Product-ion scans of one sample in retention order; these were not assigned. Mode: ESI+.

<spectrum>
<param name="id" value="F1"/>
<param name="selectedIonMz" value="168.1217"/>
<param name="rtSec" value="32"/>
<mz_array>84.9593 88.9470 89.0585 102.9688 125.0877 125.9818 143.9945 144.9619 150.0089 151.0967 162.0053</mz_array>
<intensity_array>9.74 4.46 22.51 15.61 4.46 5.68 4.87 4.26 4.46 100.00 3.65</intensity_array>
</spectrum>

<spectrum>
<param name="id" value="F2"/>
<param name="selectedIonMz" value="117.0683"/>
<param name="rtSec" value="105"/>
<mz_array>116.0735</mz_array>
<intensity_array>100.00</intensity_array>
</spectrum>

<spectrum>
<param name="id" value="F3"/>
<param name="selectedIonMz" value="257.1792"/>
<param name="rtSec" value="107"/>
<mz_array>89.0584 107.0647 133.0851 134.9361 151.0973 165.0900 177.1095 194.0773 195.0237 195.1250 233.9138 238.9305 239.1494 240.1561 241.1521 249.8702 251.0219 252.9707</mz_array>
<intensity_array>53.22 3.92 25.02 3.41 11.25 2.78 4.05 3.54 2.53 2.28 2.66 3.79 100.00 8.72 2.78 3.79 2.91 4.43</intensity_array>
</spectrum>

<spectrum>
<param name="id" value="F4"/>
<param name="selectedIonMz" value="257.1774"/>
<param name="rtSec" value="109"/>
<mz_array>89.0580 89.9643 90.0611 133.0858 138.1277 177.1110 195.1299 220.1912 232.9774 239.1070 239.1473 239.7601 240.1565 241.2143</mz_array>
<intensity_array>18.42 2.46 3.38 20.47 2.56 10.85 2.76 2.87 2.46 2.97 100.00 3.27 2.97 3.27</intensity_array>
</spectrum>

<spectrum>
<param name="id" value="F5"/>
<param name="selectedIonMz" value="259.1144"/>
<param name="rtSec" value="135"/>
<mz_array>136.9265 196.9045 197.8428 207.0081 230.2446 242.0760 259.1140</mz_array>
<intensity_array>11.94 7.10 10.97 9.03 8.06 8.06 100.00</intensity_array>
</spectrum>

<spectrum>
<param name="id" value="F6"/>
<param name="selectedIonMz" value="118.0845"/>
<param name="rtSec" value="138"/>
<mz_array>115.0526 118.0855</mz_array>
<intensity_array>5.53 100.00</intensity_array>
</spectrum>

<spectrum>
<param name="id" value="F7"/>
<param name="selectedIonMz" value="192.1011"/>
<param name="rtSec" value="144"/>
<mz_array>114.0615 128.0490 128.9840 129.0294 131.0863 134.0567 134.9543 146.0560 163.0284 165.0344 174.0862 188.9246 192.1000</mz_array>
<intensity_array>11.77 5.55 10.13 5.88 6.86 11.11 9.80 14.05 7.84 6.54 6.21 6.54 100.00</intensity_array>
</spectrum>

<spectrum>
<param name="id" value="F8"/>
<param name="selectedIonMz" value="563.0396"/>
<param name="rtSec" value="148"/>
<mz_array>156.0106 255.0001 257.9797 293.0136 294.0170 295.0094 296.0241 311.0179 312.0173 315.1120 346.9972 362.1516 362.9992 414.3659 479.1695 484.9624 538.9372 553.8425</mz_array>
<intensity_array>3.01 3.24 3.59 100.00 24.22 34.30 3.01 3.94 3.01 3.71 4.40 3.36 3.01 3.82 4.06 3.59 4.29 4.29</intensity_array>
</spectrum>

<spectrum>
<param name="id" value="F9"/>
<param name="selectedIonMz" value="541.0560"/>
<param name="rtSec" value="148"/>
<mz_array>92.0507 156.0099 158.0091 269.1735 271.0309 272.0320 273.0262 274.0306</mz_array>
<intensity_array>6.41 49.78 3.21 2.18 100.00 16.33 4.11 3.69</intensity_array>
</spectrum>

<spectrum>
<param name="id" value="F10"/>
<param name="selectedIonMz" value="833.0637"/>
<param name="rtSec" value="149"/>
<mz_array>293.0131 294.0147 295.0083 311.0253 563.0392 564.0377 565.0342</mz_array>
<intensity_array>100.00 15.54 11.82 7.77 10.11 4.11 2.88</intensity_array>
</spectrum>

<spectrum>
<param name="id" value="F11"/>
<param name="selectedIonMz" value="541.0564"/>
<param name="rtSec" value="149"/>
<mz_array>108.0427 116.0255 156.0106 157.0114 158.0050 271.0306 272.0329 273.0277</mz_array>
<intensity_array>2.70 2.28 47.90 2.09 3.31 100.00 11.57 8.42</intensity_array>
</spectrum>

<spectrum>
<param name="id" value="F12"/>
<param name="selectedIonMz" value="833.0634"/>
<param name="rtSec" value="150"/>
<mz_array>293.0132 294.0136 295.0087 311.0225 563.0416 564.0436</mz_array>
<intensity_array>100.00 11.54 7.65 6.05 12.62 4.53</intensity_array>
</spectrum>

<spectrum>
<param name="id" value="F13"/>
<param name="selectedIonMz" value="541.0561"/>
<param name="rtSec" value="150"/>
<mz_array>108.0442 116.0255 156.0103 157.0130 271.0301 272.0300 273.0312</mz_array>
<intensity_array>4.17 3.21 51.51 5.36 100.00 11.18 7.65</intensity_array>
</spectrum>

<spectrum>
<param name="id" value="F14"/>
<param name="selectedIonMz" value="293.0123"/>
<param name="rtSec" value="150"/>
<mz_array>89.0560 123.1128 133.9690 151.1162 189.0762 217.9689 224.0786 236.0811 238.0076 255.0509 267.8831 271.0305 275.0954 283.0550 293.0099</mz_array>
<intensity_array>5.92 9.03 9.66 12.46 5.29 11.21 6.23 10.28 5.61 14.01 7.79 6.54 8.72 10.90 100.00</intensity_array>
</spectrum>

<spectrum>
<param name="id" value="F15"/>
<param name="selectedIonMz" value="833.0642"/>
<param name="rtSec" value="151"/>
<mz_array>293.0136 294.0129 295.0090 311.0053 315.0102 563.0350 564.0366 565.0351</mz_array>
<intensity_array>100.00 13.72 4.68 2.54 2.24 18.04 2.54 6.71</intensity_array>
</spectrum>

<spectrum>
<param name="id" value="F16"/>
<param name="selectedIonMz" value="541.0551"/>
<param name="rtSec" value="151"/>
<mz_array>156.0098 183.0816 235.9805 245.1212 246.9042 271.0309 272.0291 273.0245 273.0849 274.0141 446.0262 468.9347 482.0343 498.4893 499.5535 506.0941 509.9978 511.0060</mz_array>
<intensity_array>61.13 3.45 3.07 3.45 3.32 100.00 5.78 14.51 3.69 3.81 3.07 4.18 3.57 7.01 3.07 3.45 4.18 3.32</intensity_array>
</spectrum>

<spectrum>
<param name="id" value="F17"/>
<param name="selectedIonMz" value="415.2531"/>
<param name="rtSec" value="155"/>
<mz_array>87.0414 89.0578 103.0399 133.0840 163.1035 171.0298 177.1092 221.1333 225.8431 233.0651 239.1609 266.1660 283.1681 321.0744 346.9725 372.9101 375.9819 415.2577</mz_array>
<intensity_array>8.95 33.42 8.06 58.20 7.76 7.76 19.70 16.42 9.55 8.95 9.85 7.76 7.76 10.15 8.65 11.34 10.45 100.00</intensity_array>
</spectrum>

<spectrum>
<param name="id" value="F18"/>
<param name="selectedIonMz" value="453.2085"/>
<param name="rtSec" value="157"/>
<mz_array>129.9952 135.0011 185.0938 226.1587 227.0122 298.9108 308.7933 325.0477 341.2310 366.9557 374.1333 393.1000 395.2068 399.0363 422.1673 451.1470 451.2194 453.2076</mz_array>
<intensity_array>4.78 3.96 4.24 4.10 3.55 4.37 2.73 3.41 3.14 3.82 2.73 4.10 3.96 3.14 3.01 7.10 100.00 36.47</intensity_array>
</spectrum>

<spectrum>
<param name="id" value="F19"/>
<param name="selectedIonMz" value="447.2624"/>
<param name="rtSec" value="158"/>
<mz_array>87.0426 89.0579 121.0862 131.0696 133.0855 147.0638 147.1030 177.1129 191.0896 221.1378 279.1429 298.1675 393.2071 411.2224 415.2568 429.2325 430.2345 431.2420</mz_array>
<intensity_array>16.08 22.99 13.83 10.47 11.96 16.08 7.85 22.42 11.77 6.92 8.97 7.67 13.83 8.78 7.48 100.00 33.84 6.54</intensity_array>
</spectrum>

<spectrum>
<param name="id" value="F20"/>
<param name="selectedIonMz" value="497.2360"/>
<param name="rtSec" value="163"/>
<mz_array>102.0551 188.9208 221.0835 249.1334 250.9689 300.9976 301.0609 341.7942 348.0030 370.7948 375.0674 421.0789 435.0296 438.2299 453.9080 495.1357 495.2411 497.2380</mz_array>
<intensity_array>10.39 5.94 6.23 5.94 6.23 10.68 6.23 7.42 5.34 9.50 7.42 5.64 5.64 13.06 11.57 7.42 100.00 52.54</intensity_array>
</spectrum>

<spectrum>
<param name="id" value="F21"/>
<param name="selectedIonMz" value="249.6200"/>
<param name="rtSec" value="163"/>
<mz_array>124.0840 124.9553 145.0167 147.1124 183.0777 184.0761 186.1311 188.9285 189.0363 190.0451 205.0955 207.0528 227.0925 233.0669 234.0699 246.1198</mz_array>
<intensity_array>47.57 19.52 41.47 28.05 100.00 42.70 47.57 34.14 41.47 43.90 43.90 58.55 21.95 36.60 34.14 34.14</intensity_array>
</spectrum>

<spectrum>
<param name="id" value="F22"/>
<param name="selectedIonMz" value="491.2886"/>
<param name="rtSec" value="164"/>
<mz_array>89.0575 103.0372 103.0738 133.0850 177.1137 191.0886 265.1491 284.1605 291.1023 305.1604 351.1913 355.2162 427.1711 452.1398 470.9096 472.2408 473.2567 474.2591</mz_array>
<intensity_array>57.62 53.32 9.22 12.10 19.31 13.26 13.55 10.09 9.22 8.94 11.24 10.38 8.94 14.12 10.66 8.36 100.00 22.19</intensity_array>
</spectrum>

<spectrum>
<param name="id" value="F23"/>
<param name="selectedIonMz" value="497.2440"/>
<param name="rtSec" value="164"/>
<mz_array>120.0875 133.0954 145.0599 229.0541 261.1111 332.2223 339.0035 355.2003 417.8783 437.2338 438.2441 474.1482 495.1301 495.1776 495.2393 497.2367</mz_array>
<intensity_array>3.20 2.49 2.31 2.58 4.45 2.40 2.76 2.49 2.05 12.19 2.13 2.67 2.31 8.81 100.00 6.05</intensity_array>
</spectrum>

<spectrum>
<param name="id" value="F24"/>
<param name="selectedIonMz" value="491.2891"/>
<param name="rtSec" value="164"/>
<mz_array>89.0591 93.0710 103.0374 133.0838 147.0708 175.0928 177.1242 189.0699 240.1616 266.8968 323.1695 324.0852 324.1766 427.2427 428.8942 437.2307 473.2615 474.2635</mz_array>
<intensity_array>26.90 7.62 40.11 17.52 9.14 9.39 12.94 7.62 11.42 7.36 9.39 8.63 9.64 10.41 9.14 12.18 100.00 35.03</intensity_array>
</spectrum>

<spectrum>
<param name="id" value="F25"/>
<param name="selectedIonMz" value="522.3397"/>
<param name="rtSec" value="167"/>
<mz_array>87.0432 89.0582 90.0623 133.0848 177.1118 221.1351 265.1593 283.1720 309.1856 327.2003 415.2504 459.2636 503.2296 503.3056 504.3082 505.3123 520.3340 522.3344</mz_array>
<intensity_array>2.74 42.75 2.28 47.29 13.79 7.15 2.08 2.70 4.11 4.47 2.02 2.20 2.22 96.04 21.17 4.76 100.00 4.53</intensity_array>
</spectrum>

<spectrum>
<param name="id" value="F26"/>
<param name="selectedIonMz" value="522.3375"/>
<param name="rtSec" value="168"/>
<mz_array>87.0432 89.0582 90.0591 133.0859 134.0872 175.0952 177.1108 221.1370 265.1624 283.1711 309.1935 459.2771 503.3061 504.3088 505.3103 520.3326</mz_array>
<intensity_array>4.70 50.93 2.92 43.16 2.85 2.63 26.12 6.81 6.15 3.01 3.05 3.76 98.24 24.45 3.99 100.00</intensity_array>
</spectrum>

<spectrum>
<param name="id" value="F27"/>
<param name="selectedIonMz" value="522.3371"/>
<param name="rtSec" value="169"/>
<mz_array>87.0453 89.0585 90.0649 131.0725 133.0854 134.0874 177.1125 221.1353 223.1548 265.1607 309.1808 397.2387 459.2804 503.3066 504.3102 505.3113 520.3322 522.3377</mz_array>
<intensity_array>5.89 55.03 3.47 4.17 65.14 5.05 31.05 8.22 2.72 4.09 4.22 2.06 2.46 100.00 22.58 6.85 80.47 7.16</intensity_array>
</spectrum>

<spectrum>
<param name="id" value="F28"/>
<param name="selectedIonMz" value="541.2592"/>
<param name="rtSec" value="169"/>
<mz_array>135.1118 194.0732 257.0915 272.0457 354.9937 399.1860 411.7534 450.8099 464.2507 481.1615 481.2670 486.7840 499.8003 518.9037 532.3765 539.1614 539.2642 541.2610</mz_array>
<intensity_array>3.89 4.21 5.51 3.40 3.73 4.05 6.32 6.48 3.89 6.81 8.59 4.21 5.02 3.89 5.18 4.38 100.00 10.70</intensity_array>
</spectrum>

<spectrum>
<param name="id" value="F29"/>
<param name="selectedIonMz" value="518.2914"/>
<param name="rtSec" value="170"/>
<mz_array>77.0585 87.0433 89.0581 90.0639 133.0838 177.1100 221.1361 222.1404 265.1668 309.1863 362.1282 415.2570 420.2754 473.9419 485.2636 500.4958 503.3051 504.3066</mz_array>
<intensity_array>4.30 5.47 43.87 4.30 51.56 19.53 6.38 4.82 8.72 5.08 4.56 8.33 4.43 5.21 4.82 4.95 100.00 17.71</intensity_array>
</spectrum>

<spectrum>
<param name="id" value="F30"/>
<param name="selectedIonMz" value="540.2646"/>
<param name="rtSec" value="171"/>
<mz_array>237.0422 270.8745 273.1404 281.0016 322.8701 328.9115 349.0378 385.9553 419.0608 422.1488 445.3693 466.2595 475.4616 479.0288 481.2599 482.0574 482.2717 537.2911</mz_array>
<intensity_array>61.89 52.37 64.29 57.14 61.89 80.97 52.37 52.37 61.89 64.29 100.00 57.14 59.54 64.29 90.46 90.46 59.54 59.54</intensity_array>
</spectrum>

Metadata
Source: Homo sapiens
Mass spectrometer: maXis impact HD
Run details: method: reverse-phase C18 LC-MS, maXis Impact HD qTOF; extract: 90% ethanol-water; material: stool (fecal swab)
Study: American Gut Phase 1 - Metabolomics
Keywords: human, stool, fecal, metabolome
Accession: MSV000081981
